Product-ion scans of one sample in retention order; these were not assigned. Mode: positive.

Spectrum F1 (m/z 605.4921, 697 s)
146.1269:4 158.9639:5 197.9757:4 225.2539:4 226.9503:4 265.9617:8 282.3122:5 291.1931:7 293.2130:6 313.2744:5 336.9242:7 349.2325:4 362.9371:8 402.9578:4 469.9185:4 520.5886:9 602.5416:5 603.4611:100

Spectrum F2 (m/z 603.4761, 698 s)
158.9651:28 161.1326:32 203.9059:30 221.1152:33 226.9507:100 252.8717:30 289.1729:28 291.1896:29 292.2044:30 294.9373:32 313.2761:38 337.1949:28 347.2204:34 362.9232:46 363.9378:28 364.7728:40 401.9308:42 404.0370:32 430.9185:36 441.7535:28 451.0672:29 464.9774:39 465.1963:28 485.8527:32 498.9064:31 502.5000:41 534.1863:28 535.5073:32 537.8956:32 547.4832:38 566.8985:29 576.5580:30 584.5084:34 597.4841:31 601.4583:72 601.9030:36

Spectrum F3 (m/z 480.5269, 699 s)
62.9969:35 113.8951:43 159.9644:31 180.9784:31 203.1130:30 205.0291:43 212.2384:35 213.2311:32 214.2699:33 228.2322:100 238.2490:32 242.2839:31 255.2180:32 255.2752:37 256.2638:76 257.2628:34 271.3264:31 272.9778:34 284.2892:63 301.1655:31 313.1741:36 340.3510:35 342.0421:32 360.4057:42 374.8248:33 391.2176:37 395.1243:40 413.2885:31 414.2965:31 435.2920:30 441.3009:42 442.3014:49 477.3908:39 478.2348:36 478.2739:42 478.5240:53

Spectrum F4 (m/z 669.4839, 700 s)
122.0937:10 158.9731:12 211.2422:9 226.9524:73 265.9602:9 270.9954:10 283.2738:9 294.9399:14 298.2817:8 309.3155:8 311.2962:14 311.9251:11 312.3189:9 313.9600:8 322.9987:9 340.6742:13 345.1963:9 362.9280:32 390.3402:8 430.9131:8 498.8996:8 526.8179:11 601.4625:7 602.0679:8 603.4602:100 604.3359:11 604.4601:45 605.4744:27 628.4168:9 634.8561:9 638.9474:8 641.3996:7 666.6388:11 667.4011:22 667.4960:8 667.6213:8

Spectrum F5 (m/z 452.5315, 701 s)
158.9668:54 178.9867:58 190.9899:66 197.1110:69 228.2318:47 228.9570:58 242.2902:65 301.9571:51 318.8773:65 366.1221:51 366.1868:59 376.4566:51 383.1548:50 385.2222:51 387.2051:70 413.2618:100 419.2453:57 421.2239:66 436.4870:41 437.5124:51 449.1993:57 450.4445:49

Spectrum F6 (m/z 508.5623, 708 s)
174.9336:58 226.9525:76 228.2409:53 232.1450:71 241.2792:49 242.2531:50 242.2872:81 256.2665:85 256.3099:74 257.2661:100 271.3185:68 273.1325:69 280.1865:58 284.2961:96 285.2967:58 316.2176:68 324.3631:56 338.1666:65 356.3897:57 368.8079:51 370.1660:58 371.1615:54 375.9163:56 413.2766:56 421.2259:76 437.2294:65 439.1454:50 441.1666:53 443.3011:49 449.1910:60 460.2673:51 475.3280:61 492.5992:60 505.3353:54

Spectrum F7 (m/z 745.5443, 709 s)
158.9657:5 221.9706:5 226.9509:13 235.1265:7 235.1719:5 265.9566:6 270.9770:7 277.1077:5 291.1857:5 311.2227:5 339.1335:7 340.1347:5 347.2295:6 353.2370:6 406.2214:6 417.2226:5 419.2454:5 421.2567:5 460.3527:5 469.9168:5 472.9033:9 492.5373:5 498.8990:6 551.2783:7 586.5530:5 610.8953:5 621.2587:6 626.4134:5 649.3681:5 683.4426:5 685.4368:6 693.3527:9 700.3773:5 709.3777:100 710.3707:21 742.6608:7

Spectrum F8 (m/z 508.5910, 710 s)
142.0603:44 144.1482:54 155.0615:34 200.9574:37 226.9437:38 254.2902:37 256.2648:100 257.2701:42 268.2962:37 270.3045:30 271.3165:30 284.2937:70 286.3022:33 287.1481:42 294.9262:30 338.1334:33 343.0255:35 355.3833:46 385.2064:32 394.8434:34 395.0847:32 421.2222:39 437.2499:34 439.1547:31 440.1523:52 443.3133:34 464.5310:44 474.1092:45 492.5414:37 505.5217:39 506.2924:43

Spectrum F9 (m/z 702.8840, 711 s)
158.9638:25 199.0861:8 205.0210:7 225.8930:8 226.9517:100 227.9592:13 228.9444:7 250.0089:9 288.1578:7 289.0910:11 294.9408:8 296.0591:8 304.3033:8 335.0050:7 345.1592:7 362.9307:13 385.2032:8 391.2419:8 416.3414:7 426.3621:8 430.9129:76 431.9270:22 475.3589:10 498.9004:24 499.9064:9 566.8907:15 572.8497:9 588.4590:8 622.3959:7 672.4373:8 698.4991:11 698.9919:11 699.4849:8 699.6534:8 700.0095:9 700.4396:14

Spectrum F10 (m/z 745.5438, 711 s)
106.9468:7 123.1010:6 165.0518:7 206.7543:8 226.9492:20 242.9260:7 294.9438:9 309.1971:8 336.9372:6 340.1446:7 341.1378:11 347.9645:7 379.9194:6 381.2333:7 405.2811:7 409.1808:7 431.9402:7 455.4897:7 459.3076:6 511.2855:6 573.3751:7 593.3597:6 600.3806:6 622.4604:7 643.4117:12 644.4601:7 645.4333:9 646.4409:7 677.4525:7 693.3453:7 708.4172:6 709.3794:100 710.3733:17 742.8229:16 742.9732:7 743.6600:6

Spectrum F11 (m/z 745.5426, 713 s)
153.0535:8 167.1057:8 200.9494:14 202.9744:8 223.0930:7 226.9559:14 252.8807:7 265.8442:8 270.9775:7 308.9242:9 349.1387:7 378.0884:8 406.8573:7 427.2996:8 455.3156:8 459.3631:7 463.2700:8 475.3069:6 612.5400:6 643.4170:14 644.3879:7 644.4359:9 644.4842:7 645.4097:13 645.4496:9 653.2997:8 664.5698:7 667.5179:7 678.6135:8 693.3547:22 709.3804:100 710.3824:11 741.4823:8 741.6659:8 742.7994:9 743.5562:8

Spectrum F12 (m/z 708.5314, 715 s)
153.0759:6 209.0761:7 226.9533:9 325.2282:7 340.3521:6 362.9729:7 371.1685:6 383.1568:7 439.2052:36 440.2133:11 441.2019:7 490.2355:6 495.2691:100 496.0604:6 496.2669:35 497.2766:18 529.2479:6 551.3281:64 552.3274:28 599.2067:6 607.3939:41 608.3993:18 612.2747:7 642.4150:14 643.4211:15 644.4409:13 663.1141:7 663.4528:63 664.4551:18 664.5571:6 665.4666:30 687.4705:6 703.5162:6 704.4775:7 705.4783:14 706.4948:11

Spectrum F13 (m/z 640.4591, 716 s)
200.9496:71 226.9563:71 245.9257:68 283.2680:83 298.2688:60 321.3885:67 335.2896:56 341.3588:59 362.9296:59 437.1721:59 446.8833:40 470.1020:78 483.5431:57 506.0883:68 523.5266:56 536.5710:64 556.4409:56 570.3047:67 570.8514:68 596.8657:73 606.8991:84 607.3993:56 637.3980:100 637.4489:65 637.7121:67 637.9888:89 638.6827:71

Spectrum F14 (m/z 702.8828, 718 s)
158.9636:38 199.1165:11 216.9172:13 226.9521:100 227.9583:12 291.1988:11 294.9392:15 320.8773:13 329.2447:16 362.9252:42 363.1726:14 369.6831:13 371.1617:12 401.9376:11 430.9137:91 431.9077:16 439.1940:24 447.2900:12 460.9927:13 495.2665:45 498.8968:13 499.3664:14 499.8973:13 566.8877:24 567.8862:12 569.3098:11 598.4155:12 607.3824:11 634.8738:23 637.4105:11 663.4489:45 669.4703:12 698.9855:21 699.5760:13 699.9760:17 700.3605:14

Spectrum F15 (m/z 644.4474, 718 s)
120.0789:14 125.9365:17 157.9219:13 198.2020:11 226.9516:44 235.0282:9 273.1617:17 302.2266:14 305.1294:11 310.2821:13 314.9585:11 361.2750:10 371.1660:14 372.1584:10 389.0239:10 437.8782:10 442.3079:11 507.1256:10 508.9334:12 509.3330:11 513.3788:10 592.9705:13 628.8406:12 640.4228:10 640.4590:16 640.9608:12 641.3912:13 641.4069:8 641.4284:11 641.4443:22 641.5453:12 641.5908:18 641.9386:12 642.3370:14 642.4138:100 642.7634:9

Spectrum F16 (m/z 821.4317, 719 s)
156.0891:5 156.1388:5 157.0844:5 158.0988:5 158.9666:5 159.1523:6 160.1163:5 160.1340:5 161.1044:9 162.1135:6 163.1236:5 164.1393:5 226.9532:8 243.0929:5 329.2375:4 353.2739:5 402.2169:5 409.1878:5 430.9067:12 447.9308:5 488.3188:4 548.9203:5 569.4476:5 592.4811:5 618.4138:5 634.8709:5 685.2899:5 685.4324:100 686.4340:27 687.4314:15 714.3871:5 729.5737:5 777.5396:5 786.0367:5 787.4937:5 818.5443:6

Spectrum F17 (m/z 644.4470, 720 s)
147.9586:7 226.9583:5 245.1059:7 264.1214:5 283.2540:5 285.2437:5 294.9275:8 302.2489:7 311.2169:6 371.1586:7 379.3752:5 485.8528:6 498.3954:8 499.2711:6 508.1371:6 508.5140:5 508.8596:5 556.9911:5 611.4042:5 611.4485:6 611.9014:8 623.6194:5 640.9434:4 641.4460:8 641.9521:9 642.4146:100 642.6682:5 642.9457:5

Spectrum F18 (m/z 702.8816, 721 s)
128.9999:10 158.9630:29 226.9520:71 239.0528:13 279.1562:10 291.1945:17 292.1899:13 294.9473:18 362.9284:39 363.2205:11 363.9312:18 430.9175:100 431.9121:16 432.9285:17 439.2053:18 445.2560:18 462.7194:12 467.1824:10 489.8757:11 495.2694:28 498.9034:18 500.8874:11 551.3298:30 566.9005:27 585.4484:19 607.3829:17 632.4381:12 636.9456:12 661.9584:10 663.4595:37 664.4852:10 664.7058:11 685.5185:13 698.9944:22 700.4929:13 700.7646:10

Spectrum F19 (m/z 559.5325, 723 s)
90.9733:90 158.9677:69 226.9514:57 288.1523:63 288.9434:50 294.9419:53 319.1244:73 330.8570:66 338.8348:60 352.9037:56 362.9172:50 363.2433:50 363.9188:66 416.4243:53 435.9925:61 451.9561:64 469.9222:61 491.8644:70 516.5151:77 517.5120:57 524.3528:79 524.8780:81 554.8945:81 555.1476:54 556.5507:54 557.4490:100 557.5489:83

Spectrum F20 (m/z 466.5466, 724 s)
158.9659:58 162.9898:52 186.0884:46 226.9598:54 228.9610:79 241.2268:43 242.2847:100 253.1790:51 265.9593:35 270.2764:47 270.3320:56 271.2818:67 284.2901:48 292.9691:47 301.2154:44 324.1279:49 368.0874:43 400.9828:48 401.3376:44 452.0656:60 455.1471:47 463.2943:53 463.7793:53 464.3037:65 464.3814:60 464.5083:46 464.7391:39 464.9220:48

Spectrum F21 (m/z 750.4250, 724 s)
105.0702:6 158.9624:5 191.1641:5 226.9500:12 270.9758:5 282.1599:5 311.9266:5 357.1317:5 430.8957:5 477.1844:5 480.5291:5 510.4414:5 522.5991:5 573.2373:5 599.2175:7 605.4744:5 607.5231:6 638.4224:6 653.3088:7 655.3383:5 656.3271:5 685.4442:13 686.4385:6 695.3652:11 707.7150:6 709.3783:100 710.3051:6 710.3855:45 711.3851:45 712.3828:33 713.3732:20 716.4245:5 746.5872:6 746.8439:8 748.5699:7 748.8729:5

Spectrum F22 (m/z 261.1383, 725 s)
76.0247:100 160.1460:98 199.1872:77 259.0801:69 259.1185:71

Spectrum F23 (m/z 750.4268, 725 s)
135.0081:6 155.1064:7 159.9748:6 195.1047:6 226.9527:20 261.9196:6 266.2176:6 294.9421:7 330.2431:5 335.0816:6 415.2134:6 444.8324:7 447.8955:6 505.1973:6 524.6014:6 540.8618:7 581.3983:6 655.3051:5 662.4630:6 685.4313:12 686.0736:7 693.3562:15 694.3508:9 695.3525:11 696.3602:6 709.3787:100 710.3858:46 711.3785:65 712.3743:19 734.8318:7 746.0416:6 746.8329:10 747.4719:8 747.5251:6 747.8430:6 750.4231:6

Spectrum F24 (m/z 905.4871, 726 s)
158.9625:9 226.9512:100 227.9510:13 265.1439:8 265.9599:8 294.9429:9 311.2950:8 326.8846:9 352.0416:9 362.9247:31 430.9157:19 431.9178:9 436.2735:8 437.1884:8 447.9103:9 498.9050:19 566.8800:22 632.9113:8 634.8644:10 635.8715:8 660.4872:10 697.5634:8 702.8587:24 725.5283:9 735.5117:8 739.8467:8 770.8461:10 771.8521:8 778.7799:8 837.4745:25 838.4688:19 838.8271:15 839.8280:10 840.5195:14 901.5411:8 903.5704:13

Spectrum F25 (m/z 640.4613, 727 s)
226.9501:100 226.9831:50 233.1174:64 237.0713:60 282.3129:50 283.2567:49 284.2591:50 307.1463:56 312.0171:50 312.2914:53 313.1702:64 336.9384:53 371.1568:60 378.9945:68 401.9398:44 427.2132:51 482.5347:56 483.5438:47 492.5512:54 542.6451:53 616.0718:93 637.2876:54 637.8575:61 638.1943:50 638.6921:56

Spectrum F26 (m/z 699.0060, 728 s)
152.0704:9 158.9670:14 226.9519:100 243.9478:8 294.9410:24 300.9729:8 311.2982:21 342.9563:8 356.0372:7 357.1421:7 362.9234:16 399.0116:8 420.8981:8 428.9634:8 430.9138:34 430.9814:7 431.9115:12 460.3948:9 473.3350:9 498.3323:8 498.9065:22 499.9107:8 558.8281:10 559.4634:8 566.8939:48 567.8917:14 626.8329:8 629.0822:8 634.8807:13 636.8530:8 659.2809:7 660.3135:10 696.3184:8 696.6165:16 697.4436:13

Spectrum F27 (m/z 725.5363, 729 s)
133.1094:5 141.0874:4 158.9617:4 170.9636:4 226.9553:4 239.2428:4 243.1744:5 291.2473:5 320.8678:5 336.9459:5 585.4454:7 593.3892:4 624.5579:4 685.4358:100 686.4370:55 687.4459:21 688.4420:8 689.4767:4 722.5437:5 723.6035:7

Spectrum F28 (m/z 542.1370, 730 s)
146.1194:45 167.0080:42 178.9897:47 213.1125:53 226.9577:45 230.9220:47 252.8839:48 255.2822:53 263.1288:74 268.9326:49 268.9588:51 270.9403:47 270.9651:81 275.1265:52 282.0355:43 301.0477:43 329.1374:44 330.9379:43 336.9295:45 364.7037:51 368.8353:43 371.1551:50 442.2925:48 469.9550:49 492.5425:67 493.5562:60 494.5303:100 495.5238:38 499.3857:38 510.3546:42 537.5807:42 538.5872:98 538.6221:41 539.5629:40 540.3403:51 540.5739:49

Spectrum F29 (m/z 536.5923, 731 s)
94.0663:32 184.8951:29 195.2129:32 226.9455:31 234.9859:31 263.1220:28 265.9586:46 281.0067:34 282.2819:51 283.3234:29 284.2943:100 285.0445:27 299.0598:41 302.1717:28 318.7887:27 334.8226:41 342.8158:32 359.0359:50 414.0539:28 454.1354:28 466.8317:39 468.5016:28 475.0027:37 475.4539:28 481.2517:27 492.5446:63 503.3242:39 506.0918:28 519.1409:29 520.4655:30 521.2831:32 533.3295:27 533.8351:35 534.2629:27 534.3562:35 534.5573:34

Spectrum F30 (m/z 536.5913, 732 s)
132.9875:39 149.0421:30 200.9463:34 226.9509:49 256.2621:34 257.2591:34 262.0351:33 265.9612:83 268.3026:31 281.7009:35 282.2757:31 282.3237:33 284.2927:100 299.0695:38 319.7842:31 333.9491:30 333.9788:31 335.7845:34 340.3564:37 401.9221:35 449.1993:33 453.7793:33 459.2610:33 465.7614:32 472.0100:31 482.5272:32 493.5359:32 493.5713:41 494.5206:55 521.5374:31 533.3278:37 533.3722:34 533.5701:36 534.3434:48 534.4868:47 534.5602:89

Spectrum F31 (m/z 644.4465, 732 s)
125.9412:48 141.0942:40 158.9693:50 168.1386:65 211.0544:50 226.9664:56 243.9349:42 282.3192:38 294.9503:40 301.1726:84 303.2277:42 304.9698:40 305.2584:46 317.2057:46 327.2476:45 353.1060:50 356.9496:42 360.2170:39 406.9611:40 439.1415:39 441.9820:45 463.1408:52 507.1330:49 520.5924:40 597.4879:49 601.3604:40 611.9236:61 623.4828:46 626.4182:41 627.4946:43 628.4072:41 640.4422:43 641.4358:41 642.4310:81 642.5767:100 642.8978:44

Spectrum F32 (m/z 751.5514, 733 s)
94.0604:9 122.0982:11 133.0839:11 146.1287:14 169.9888:9 209.1274:10 226.9501:15 243.2857:9 265.9607:9 335.1467:12 341.0161:13 362.9182:10 440.1430:9 454.0588:11 508.5345:9 619.4890:10 677.3118:9 679.8573:9 684.4575:10 685.4329:9 685.5461:10 695.3552:9 707.0504:11 708.9938:12 709.3794:100 710.1017:10 710.3841:78 710.4624:10 711.3777:56 712.3840:43 719.0126:10 724.2786:9 733.9676:11 748.5647:11 749.5028:17 749.6016:19

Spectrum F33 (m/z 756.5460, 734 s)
153.0882:17 158.9646:18 219.9978:17 226.9520:100 231.1914:16 263.1226:16 263.1516:18 302.1793:16 311.0444:19 362.9273:18 421.0371:17 455.3671:15 462.4142:16 480.2665:20 487.1299:18 497.9772:19 505.3677:17 517.4517:16 529.2708:17 617.1300:16 622.9180:15 624.8393:23 657.4359:16 685.4504:43 691.5533:16 708.7253:15 711.3832:23 712.3849:41 733.7376:15 738.3973:15 752.5408:17 752.7105:19 753.1911:17 753.4504:15 753.5544:46 754.5536:41

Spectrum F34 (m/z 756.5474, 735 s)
158.9645:91 226.9485:100 235.1296:33 256.9575:33 259.9201:49 279.2284:33 318.3167:38 337.1322:39 352.9052:37 353.0955:32 365.1371:38 421.8949:34 428.3907:30 430.9108:64 439.8641:33 448.9808:37 461.3531:30 566.8817:50 585.4470:33 608.8644:37 620.8282:32 624.8364:38 634.8505:32 645.4449:31 685.4242:44 686.4087:35 693.6060:31 703.8589:34 711.3807:67 712.3928:76 714.3840:34 752.6360:32 754.0073:33 754.4637:37 754.6988:31

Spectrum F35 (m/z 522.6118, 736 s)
141.1627:35 223.7410:39 268.2986:42 270.3135:94 271.3122:40 320.8716:38 495.8416:35 519.3375:37 520.3967:37 520.5414:36 520.5772:100

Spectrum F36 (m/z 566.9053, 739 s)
158.9628:53 226.1384:8 226.9505:100 228.9523:8 254.2955:8 282.3128:6 283.3103:8 284.2960:7 292.1990:9 294.9365:16 295.9325:8 296.3332:8 301.1558:9 312.3231:7 326.3415:7 330.9306:8 362.9249:80 363.9174:7 367.0715:7 380.4294:7 430.9096:29 431.9154:11 432.9140:11 437.3590:6 441.1756:9 464.5089:11 498.9062:14 510.5385:7 511.5602:6 523.5535:6 534.3463:7 563.3955:6 564.3364:7 564.5967:7 565.1980:6 565.3207:7

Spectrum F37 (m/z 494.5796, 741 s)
126.9419:11 135.0569:12 157.0610:11 158.9589:22 171.1773:11 172.1159:11 225.2687:15 226.9515:100 242.2830:18 243.2896:12 254.1423:13 256.2883:12 270.2859:12 271.3143:11 284.0314:10 286.7918:11 288.9562:11 362.9254:19 380.9271:15 425.1263:9 430.9140:12 434.0572:11 447.2542:12 453.7995:8 464.5139:14 471.7911:10 481.9868:13 491.5354:10 492.5167:11 492.5563:13

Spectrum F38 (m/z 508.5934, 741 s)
158.9632:64 166.0964:33 174.9342:40 226.9521:48 243.1282:37 256.2661:37 256.3043:34 257.0982:36 257.2706:38 268.2997:35 277.1442:39 282.3067:52 287.1559:37 297.3315:52 304.9847:50 306.3138:40 313.1401:38 329.2390:34 340.3487:46 351.1689:37 374.1715:33 413.2675:34 430.9035:34 437.2224:39 439.1663:100 439.2430:54 441.2955:63 450.0659:40 461.3282:43 465.4237:38 469.0114:52 505.5184:36 505.5650:40 506.3462:45 506.4985:50 506.7784:52

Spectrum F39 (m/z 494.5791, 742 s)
95.8643:7 112.1015:7 130.8870:7 158.9657:28 191.9791:6 226.9515:100 238.2589:7 240.2722:6 242.2455:7 242.2878:7 254.2863:6 268.3066:7 270.3173:13 271.1633:7 273.1003:6 302.1723:7 309.1729:6 322.8852:7 324.3674:7 328.8344:6 350.1885:6 362.9325:19 377.1104:8 377.8799:7 406.0673:6 422.8849:8 425.9189:6 430.9186:12 436.2821:8 455.8428:9 460.0506:6 465.5221:6 491.4040:12 492.3927:6 492.5493:12

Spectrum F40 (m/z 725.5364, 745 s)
226.9544:4 265.9615:5 320.8591:4 497.2961:5 685.4370:100 686.4444:37 687.4374:14

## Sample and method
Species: Cyanobacteria
Acquired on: maXis
Preparation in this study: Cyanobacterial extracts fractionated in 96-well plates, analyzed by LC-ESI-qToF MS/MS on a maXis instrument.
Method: LC-ESI-qToF MS/MS, maXis
Data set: Cyanobacteria
MassIVE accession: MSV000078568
